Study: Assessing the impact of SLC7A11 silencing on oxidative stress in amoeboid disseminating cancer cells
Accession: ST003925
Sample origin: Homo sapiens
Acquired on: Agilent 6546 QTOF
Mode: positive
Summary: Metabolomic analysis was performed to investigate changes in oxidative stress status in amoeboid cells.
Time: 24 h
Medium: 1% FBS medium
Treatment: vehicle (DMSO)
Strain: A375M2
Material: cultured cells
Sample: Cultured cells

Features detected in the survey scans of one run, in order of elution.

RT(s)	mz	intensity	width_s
399	123.054	1.0e4	6
399	271.125	8.8e3	8
399	465.205	8.4e3	4
400	254.185	1.1e4	5
400	112.038	6.0e3	19
400	275.059	5.7e3	16
401	253.078	2.5e4	15
401	157.096	1.2e4	11
401	445.005	1.2e4	13
401	124.036	7.3e3	7
401	371.227	7.1e3	4
401	529.990	7.1e3	24
401	314.205	6.6e3	7
402	565.219	2.8e4	9
402	170.080	2.4e4	5
402	310.075	2.2e4	49
402	167.080	1.3e4	11
402	757.147	7.7e3	9
402	114.054	6.2e3	20
402	228.122	5.5e3	8
403	226.127	2.4e4	8
403	213.085	1.5e4	8
403	210.104	1.1e4	11
403	705.954	6.4e3	50
404	313.222	1.0e4	5
404	699.940	7.6e3	47
404	138.065	6.9e3	6
404	173.091	5.4e3	21
405	280.089	1.0e4	20
406	269.108	1.2e4	15
406	285.104	9.9e3	17
407	259.072	9.7e3	8
407	187.106	6.4e3	15
408	202.179	3.5e4	9
408	241.116	2.0e4	6
408	237.132	1.5e4	13
408	424.099	1.4e4	7
408	130.096	1.1e4	4
408	303.116	6.0e3	9
408	102.091	5.8e3	9
409	115.122	1.9e4	4
409	127.086	1.0e4	12
409	129.138	8.0e3	6
409	196.915	7.7e3	21
409	280.097	6.4e3	7
409	282.891	6.1e3	29
409	137.064	5.4e3	14
410	241.153	1.3e4	18
410	211.116	1.0e4	18
410	119.034	6.7e3	15
410	156.083	6.2e3	9
410	435.205	6.1e3	8
411	213.068	9.4e3	10
411	343.232	7.7e3	6
412	162.065	3.0e4	13
412	304.064	1.5e4	5
412	711.946	1.0e4	5
412	276.070	9.5e3	4
412	240.049	8.4e3	5
412	284.123	8.2e3	13
412	108.055	8.2e3	13
412	573.931	7.3e3	5
412	111.054	7.2e3	12
412	134.070	7.1e3	16
413	535.984	3.4e4	5
413	360.022	2.5e4	5
413	194.043	1.6e4	5
413	366.038	1.4e4	6
413	665.123	1.3e4	4
413	258.059	1.2e4	5
413	453.169	1.2e4	5
413	557.964	1.2e4	6
413	212.054	1.1e4	5
413	542.000	9.8e3	6
413	681.087	9.3e3	4
413	238.117	8.1e3	12
413	286.054	8.0e3	4
413	164.080	7.9e3	16
413	631.136	7.3e3	5
413	520.010	6.5e3	5
413	179.080	5.9e3	5
413	807.099	5.8e3	5
413	733.928	5.6e3	4
413	563.982	5.6e3	5
414	327.078	2.7e4	4
414	370.101	1.2e4	17
414	134.026	1.0e4	10
414	148.059	8.0e3	5
414	503.148	6.9e3	3
414	615.166	6.6e3	6
415	121.064	2.2e4	4
415	107.048	1.5e4	5
415	105.044	1.4e4	5
415	118.064	1.3e4	5
415	395.989	1.1e4	4
415	305.095	1.1e4	5
415	258.108	1.1e4	11
415	103.053	1.0e4	5
415	137.059	9.3e3	6
415	457.188	6.4e3	9
415	332.942	6.1e3	12
415	117.056	5.7e3	4
416	346.010	3.3e4	12
416	367.992	8.7e3	19
416	301.142	8.5e3	9
416	330.033	5.8e3	14
417	514.032	5.4e3	9
418	199.070	2.8e4	12
418	210.103	1.5e4	8
418	441.163	1.2e4	8
418	523.978	1.0e4	10
418	216.053	8.8e3	13
418	124.036	7.2e3	7
419	343.232	2.6e4	4
419	508.010	2.3e4	9
419	587.199	2.1e4	6
419	276.093	2.0e4	7
419	757.146	2.0e4	5
419	182.043	2.0e4	11
419	254.111	1.8e4	11
419	470.055	1.6e4	7
419	492.046	1.4e4	7
419	112.111	1.3e4	11
419	249.053	1.2e4	7
419	603.167	1.2e4	6
419	779.125	1.1e4	6
419	250.102	1.0e4	8
419	136.038	1.0e4	7
419	763.162	9.3e3	5
419	328.268	9.1e3	6
419	795.092	7.9e3	6
419	668.010	7.6e3	9
419	266.079	7.3e3	7
419	278.081	6.9e3	7
419	244.127	6.7e3	12
419	152.031	6.7e3	12
419	852.301	6.7e3	4
419	955.089	6.5e3	4
419	472.044	5.9e3	9
419	277.090	5.9e3	8
419	933.107	5.8e3	4
419	514.026	5.7e3	8
419	609.182	5.6e3	5
420	661.994	1.9e4	8
420	554.173	1.1e4	6
420	683.974	1.0e4	11
420	227.131	6.9e3	9
420	646.027	5.7e3	6
420	510.147	5.5e3	6
420	785.142	5.3e3	4
421	213.085	2.3e4	11
421	155.117	2.0e4	13
421	730.135	5.8e3	6
421	313.148	5.8e3	24
421	483.166	5.4e3	6
422	195.075	2.0e4	11
422	259.090	1.6e4	12
422	355.231	8.4e3	5
422	461.185	5.4e3	4
423	252.169	3.0e4	5
423	316.111	2.5e4	8
423	124.075	2.1e4	11
423	297.226	9.5e3	6
423	257.055	9.2e3	6
423	311.242	7.4e3	4
423	247.127	7.1e3	12
423	266.184	6.8e3	5
424	250.091	3.1e4	6
424	193.096	2.9e4	10
424	298.094	2.8e4	6
424	162.065	2.4e4	6
424	160.059	1.1e4	8
424	119.034	1.0e4	5
424	134.044	1.0e4	8
425	239.101	2.2e4	11
425	109.004	1.8e4	8
425	113.070	1.1e4	16
425	285.103	1.1e4	12
425	129.138	9.6e3	12
425	249.143	6.1e3	15
425	109.075	6.1e3	18
425	126.935	5.4e3	6
426	211.142	3.0e4	5
426	204.038	2.0e4	8
426	375.198	1.5e4	5
426	182.056	9.0e3	8
426	366.075	7.0e3	6
426	117.930	6.0e3	7
427	323.130	1.0e4	10
427	123.078	6.7e3	17
428	311.151	2.3e4	12
428	239.032	2.1e4	21
428	481.001	1.9e4	12
428	443.043	1.3e4	20
428	258.106	1.1e4	4
428	496.967	1.0e4	13
428	656.961	1.0e4	10
428	377.123	8.9e3	7
428	152.055	7.3e3	7
428	549.143	5.7e3	9
